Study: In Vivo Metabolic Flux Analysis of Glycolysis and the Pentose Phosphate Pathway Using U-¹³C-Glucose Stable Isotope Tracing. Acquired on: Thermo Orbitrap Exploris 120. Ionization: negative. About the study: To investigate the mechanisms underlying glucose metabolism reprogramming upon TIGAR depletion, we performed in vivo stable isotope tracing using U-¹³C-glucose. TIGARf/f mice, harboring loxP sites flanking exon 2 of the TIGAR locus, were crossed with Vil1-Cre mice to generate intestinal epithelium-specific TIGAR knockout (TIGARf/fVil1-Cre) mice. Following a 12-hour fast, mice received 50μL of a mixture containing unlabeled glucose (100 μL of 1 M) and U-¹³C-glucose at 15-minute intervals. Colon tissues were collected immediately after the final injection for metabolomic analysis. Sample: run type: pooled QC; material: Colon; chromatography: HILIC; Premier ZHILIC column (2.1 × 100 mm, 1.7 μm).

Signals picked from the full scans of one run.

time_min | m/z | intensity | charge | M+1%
3.33 | 321.0035 | 4.8e4 | - | -
3.33 | 156.9446 | 4.2e4 | - | -
3.33 | 151.0261 | 3.7e4 | - | -
3.34 | 330.9187 | 1.9e5 | 1 | 33
3.34 | 260.9178 | 1.4e5 | - | -
3.34 | 396.1233 | 1.0e5 | 1 | 16
3.34 | 329.9225 | 5.2e4 | - | -
3.34 | 152.0022 | 3.6e4 | - | -
3.34 | 227.0230 | 2.8e4 | - | -
3.35 | 154.9474 | 2.8e5 | - | -
3.35 | 275.9352 | 2.6e5 | - | -
3.35 | 259.9206 | 2.3e5 | - | -
3.35 | 277.9312 | 2.0e5 | - | -
3.35 | 297.0455 | 1.8e5 | - | -
3.35 | 218.1033 | 1.2e5 | - | -
3.35 | 256.9608 | 7.4e4 | - | -
3.35 | 302.9280 | 5.7e4 | - | -
3.35 | 296.0491 | 5.3e4 | - | -
3.35 | 174.9468 | 5.1e4 | - | -
3.35 | 244.9610 | 4.3e4 | - | -
3.35 | 251.0037 | 3.5e4 | - | -
3.35 | 270.9757 | 3.5e4 | - | -
3.36 | 172.9579 | 1.6e5 | - | -
3.36 | 311.9118 | 1.4e5 | - | -
3.36 | 241.0013 | 1.2e5 | - | -
3.36 | 196.9942 | 1.0e5 | - | -
3.36 | 342.0542 | 8.5e4 | - | -
3.36 | 160.0618 | 7.6e4 | - | -
3.36 | 270.9573 | 7.5e4 | - | -
3.36 | 165.0403 | 7.2e4 | - | -
3.36 | 237.0915 | 6.9e4 | - | -
3.36 | 282.9575 | 6.1e4 | - | -
3.36 | 324.9447 | 4.9e4 | - | -
3.36 | 221.9943 | 4.8e4 | - | -
3.36 | 279.0392 | 4.5e4 | - | -
3.36 | 293.9971 | 4.2e4 | - | -
3.36 | 243.0623 | 3.8e4 | - | -
3.36 | 375.0227 | 3.4e4 | - | -
3.36 | 370.8686 | 3.2e4 | - | -
3.36 | 234.7976 | 2.8e4 | - | -
3.36 | 166.0545 | 2.8e4 | - | -
3.36 | 179.0561 | 3.0e5 | 1 | 7
3.36 | 208.9346 | 2.8e5 | - | -
3.36 | 300.9680 | 2.8e5 | 1 | 18
3.36 | 174.8608 | 2.6e5 | - | -
3.36 | 336.8985 | 2.6e5 | - | -
3.36 | 202.8032 | 2.1e5 | - | -
3.36 | 233.9241 | 1.9e5 | 1 | 22
3.36 | 176.8953 | 1.6e5 | - | -
3.36 | 294.9934 | 1.5e5 | - | -
3.36 | 222.9906 | 1.4e5 | - | -
3.36 | 210.9316 | 1.4e5 | - | -
3.36 | 196.9035 | 1.4e5 | - | -
3.36 | 289.0693 | 1.2e5 | - | -
3.36 | 377.0855 | 1.1e5 | - | -
3.36 | 166.0180 | 1.1e5 | - | -
3.36 | 325.0808 | 1.1e5 | - | -
3.36 | 178.0719 | 1.1e5 | - | -
3.36 | 257.8193 | 1.1e5 | - | -
3.36 | 206.0669 | 1.0e5 | - | -
3.36 | 262.0864 | 9.4e4 | - | -
3.36 | 160.9355 | 9.2e4 | - | -
3.36 | 165.8466 | 8.8e4 | - | -
3.36 | 161.8422 | 8.8e4 | - | -
3.36 | 265.1480 | 8.7e4 | - | -
3.36 | 351.8762 | 8.5e4 | - | -
3.36 | 236.7991 | 8.5e4 | - | -
3.36 | 352.8746 | 8.3e4 | - | -
3.36 | 154.9159 | 8.1e4 | - | -
3.36 | 165.8301 | 7.7e4 | - | -
3.36 | 280.9376 | 7.6e4 | - | -
3.36 | 165.8281 | 7.5e4 | - | -
3.36 | 298.1296 | 7.3e4 | - | -
3.36 | 181.8570 | 7.2e4 | - | -
3.36 | 361.0068 | 7.2e4 | - | -
3.36 | 201.1243 | 6.9e4 | - | -
3.36 | 363.0874 | 6.8e4 | - | -
3.36 | 265.0375 | 6.8e4 | - | -
3.36 | 299.9716 | 6.6e4 | - | -
3.36 | 360.9349 | 6.4e4 | - | -
3.36 | 348.8770 | 6.4e4 | - | -
3.36 | 267.0987 | 6.3e4 | - | -
3.36 | 335.9020 | 5.9e4 | - | -
3.36 | 224.9892 | 5.8e4 | - | -
3.36 | 179.8564 | 5.8e4 | - | -
3.36 | 202.0354 | 5.7e4 | - | -
3.36 | 250.9818 | 5.5e4 | - | -
3.36 | 396.8648 | 5.5e4 | - | -
3.36 | 220.9709 | 5.5e4 | - | -
3.36 | 316.8902 | 5.4e4 | - | -
3.36 | 275.7344 | 5.3e4 | - | -
3.36 | 338.8953 | 5.1e4 | - | -
3.36 | 272.9086 | 5.1e4 | - | -
3.36 | 204.8002 | 5.0e4 | - | -
3.36 | 170.0459 | 5.0e4 | - | -
3.36 | 167.9832 | 4.8e4 | - | -
3.36 | 162.8329 | 4.8e4 | - | -
3.36 | 340.9262 | 4.8e4 | - | -
3.36 | 356.8762 | 4.5e4 | - | -
3.36 | 379.0822 | 4.3e4 | - | -
